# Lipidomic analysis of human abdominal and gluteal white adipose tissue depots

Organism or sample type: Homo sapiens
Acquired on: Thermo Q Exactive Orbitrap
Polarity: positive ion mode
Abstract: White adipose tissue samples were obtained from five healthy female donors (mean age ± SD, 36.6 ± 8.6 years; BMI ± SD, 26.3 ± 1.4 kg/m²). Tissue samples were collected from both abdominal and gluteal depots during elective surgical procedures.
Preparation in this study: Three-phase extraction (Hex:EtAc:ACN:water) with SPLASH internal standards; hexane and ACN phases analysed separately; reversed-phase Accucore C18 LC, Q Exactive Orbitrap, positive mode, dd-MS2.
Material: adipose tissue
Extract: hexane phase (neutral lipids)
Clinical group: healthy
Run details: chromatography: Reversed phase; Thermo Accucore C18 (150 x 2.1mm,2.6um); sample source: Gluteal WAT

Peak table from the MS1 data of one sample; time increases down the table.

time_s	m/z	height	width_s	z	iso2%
156	320.316	5.1e4	11	-	-
156	586.541	3.5e4	21	-	-
158	508.385	1.3e6	558	-	-
158	417.302	2.3e5	512	-	-
158	326.269	1.1e5	16	-	-
158	342.373	6.2e4	184	-	-
158	670.563	3.2e4	24	-	-
158	302.233	3.1e4	83	-	-
161	729.520	2.6e5	689	-	-
161	311.295	2.5e5	11	-	-
161	356.353	1.2e5	16	-	-
161	299.222	8.8e4	13	-	-
161	450.322	6.2e4	146	-	-
161	421.291	3.4e4	48	-	-
161	618.349	3.1e4	13	-	-
164	472.364	9.5e4	24	-	-
164	448.415	8.4e4	13	-	-
164	706.453	7.7e4	11	-	-
164	624.442	6.8e4	85	-	-
166	509.389	4.0e5	555	-	-
166	514.878	7.1e4	138	-	-
166	260.158	4.0e4	96	-	-
166	499.846	3.2e4	43	-	-
169	408.230	3.3e5	13	1	-
169	470.351	1.1e5	200	-	-
169	363.172	9.7e4	16	-	-
169	252.050	8.4e4	16	-	-
169	428.338	8.3e4	16	-	-
169	385.154	6.7e4	21	-	-
169	333.335	3.4e4	24	-	-
172	321.243	1.4e5	11	-	-
172	558.904	7.4e4	117	-	-
172	818.576	3.4e4	27	-	-
172	381.262	3.2e4	16	-	-
174	690.458	1.3e5	11	-	-
174	648.469	1.3e5	11	-	-
174	747.567	5.9e4	117	-	-
174	592.373	4.2e4	80	-	-
174	878.641	3.4e4	13	-	-
177	570.458	4.0e5	240	1	-
177	359.372	1.3e5	61	-	-
177	544.386	1.1e5	11	-	-
177	686.496	1.0e5	262	-	-
177	536.892	6.9e4	173	-	-
177	602.930	6.9e4	106	-	-
177	595.373	3.2e4	19	-	-
180	604.443	2.4e5	13	-	-
180	323.222	1.6e5	16	-	-
180	373.275	3.4e4	58	-	-
180	452.234	3.4e4	32	-	-
180	375.845	3.3e4	29	-	-
182	530.349	8.7e4	11	-	-
182	624.943	7.5e4	85	-	-
182	668.468	4.6e4	61	-	-
182	448.838	4.1e4	21	-	-
185	500.359	1.3e5	11	-	-
185	491.113	8.2e4	184	-	-
185	580.917	7.2e4	109	-	-
185	646.454	6.3e4	45	2	-
185	395.790	6.2e4	224	-	-
185	360.363	5.1e4	37	-	-
188	463.131	5.7e5	24	1	24
188	526.432	5.1e5	453	-	-
188	358.368	4.9e5	64	-	-
188	597.441	4.4e5	558	-	-
188	560.416	4.3e5	11	1	-
188	480.158	3.1e5	27	1	-
188	508.189	2.3e5	24	1	30
188	330.337	2.1e5	165	1	-
188	485.113	2.0e5	11	1	-
188	333.300	1.8e5	120	-	-
188	297.083	1.6e5	24	-	-
188	371.102	1.6e5	27	-	-
188	289.274	1.4e5	117	-	-
188	445.121	1.1e5	24	-	-
188	411.172	1.1e5	56	-	-
188	530.370	1.1e5	11	-	-
188	492.866	7.5e4	88	-	-
188	834.614	6.6e4	93	-	-
188	306.300	6.3e4	72	-	-
188	456.230	6.1e4	93	-	-
188	733.519	5.9e4	43	-	-
188	334.332	4.6e4	13	-	-
188	527.869	4.4e4	21	-	-
190	464.359	1.1e6	557	1	-
190	380.337	4.2e5	19	1	-
190	363.311	1.9e5	13	-	-
190	285.335	1.8e5	197	-	-
190	313.366	1.0e5	522	-	-
190	261.093	3.9e4	91	-	-
190	838.748	3.5e4	29	-	-
193	790.589	8.8e4	165	-	-
193	470.853	7.6e4	144	-	-
193	703.540	6.3e4	133	-	-
193	576.377	4.5e4	67	-	-
196	516.390	6.4e5	11	1	-
196	482.406	6.0e5	219	1	-
196	336.311	5.2e5	13	1	-
196	319.284	4.8e5	13	1	-
196	456.332	1.5e5	13	-	-
196	448.339	8.5e4	170	-	-
196	341.269	8.3e4	93	-	-
196	356.389	6.5e4	120	-	-
196	268.199	3.9e4	43	-	-
196	299.350	3.5e4	43	-	-
198	352.321	1.3e5	16	-	-
198	746.563	1.2e5	141	-	-
198	263.237	5.4e4	192	-	-
198	338.342	4.1e4	35	-	-
198	509.875	4.1e4	48	-	-
198	296.231	3.9e4	37	-	-
198	663.454	3.7e4	45	-	-
198	257.100	3.5e4	43	-	-
201	275.258	3.2e5	16	-	-
201	658.511	2.3e5	232	1	-
201	728.488	2.2e5	11	-	-
201	294.879	1.2e5	302	-	-
201	292.285	8.8e4	11	-	-
201	320.316	6.4e4	37	-	-
201	298.246	5.2e4	187	-	-
201	314.342	4.7e4	37	-	-
201	791.593	4.7e4	40	-	-
201	636.557	4.6e4	160	-	-
201	306.243	4.5e4	64	-	-
201	401.175	4.0e4	24	-	-
201	422.290	3.8e4	40	-	-
201	462.330	3.8e4	19	-	-
204	702.494	1.0e6	11	1	12
204	284.331	9.2e5	200	-	-
204	420.333	7.4e5	531	-	-
204	472.364	6.3e5	13	-	-
204	439.315	2.7e5	446	-	-
204	816.569	2.5e5	557	-	-
204	700.459	1.8e5	11	1	-
204	267.123	1.7e5	11	-	-
204	412.306	1.6e5	11	-	-
204	705.414	1.5e5	11	-	-
204	721.389	1.5e5	11	-	-
204	323.185	9.0e4	11	-	-
204	369.384	6.0e4	58	-	-
204	548.347	5.2e4	136	-	-
204	426.325	5.0e4	88	-	-
204	291.195	3.6e4	27	-	-
206	315.232	4.8e5	11	-	-
206	378.321	1.2e5	11	-	-
206	672.448	6.1e4	11	-	-
206	821.743	4.5e4	184	-	-
206	358.854	3.8e4	35	-	-
209	311.256	1.1e5	104	-	-
209	427.390	4.9e4	48	-	-
209	259.133	3.8e4	37	-	-
212	360.311	9.2e5	11	-	-
212	332.280	4.8e5	11	-	-
212	259.191	1.5e5	8	-	-
212	615.487	1.0e5	133	-	-
212	385.379	6.5e4	56	-	-
212	251.164	4.7e4	37	-	-
212	508.369	3.9e4	139	-	-
214	429.122	4.8e4	128	-	-
214	585.477	4.2e4	37	-	-
214	825.773	4.2e4	45	-	-
217	428.338	5.8e5	11	1	-
217	557.445	5.7e4	85	-	-
217	427.246	5.5e4	85	-	-
220	394.353	5.2e5	179	1	-
220	430.390	2.2e5	21	-	-
220	485.361	7.0e4	11	-	-
220	425.288	5.8e4	27	-	-
220	600.520	5.1e4	213	-	-
222	269.175	4.3e4	43	-	-
225	654.333	6.9e5	149	1	10
225	637.306	1.8e5	184	1	-
225	734.020	6.5e4	35	-	-
225	688.522	4.5e4	24	-	-
225	618.349	4.3e4	53	-	-
225	381.341	4.0e4	29	-	-
228	377.327	1.2e5	227	-	-
228	328.358	9.4e4	147	-	-
230	271.191	1.4e6	8	-	-
230	446.348	9.7e4	24	-	-
230	429.262	7.1e4	106	-	-
230	351.330	6.8e4	112	-	-
230	466.363	4.5e4	56	-	-
233	425.230	1.3e6	11	1	-
233	399.178	5.4e5	477	-	-
233	375.322	3.2e5	166	1	-
233	384.311	3.0e5	13	-	-
233	353.342	2.0e5	19	-	-
233	370.369	8.1e4	24	-	-
233	510.391	7.3e4	120	-	-
233	794.723	5.3e4	200	-	-
233	476.359	4.8e4	35	-	-
233	398.174	4.7e4	125	-	-
233	373.275	4.0e4	29	-	-
235	398.400	1.1e5	13	-	-
235	400.255	4.3e4	32	-	-
238	350.327	3.4e5	130	-	-
238	256.264	2.9e5	13	-	-
238	453.343	7.9e4	240	-	-
241	407.284	4.4e5	336	-	-
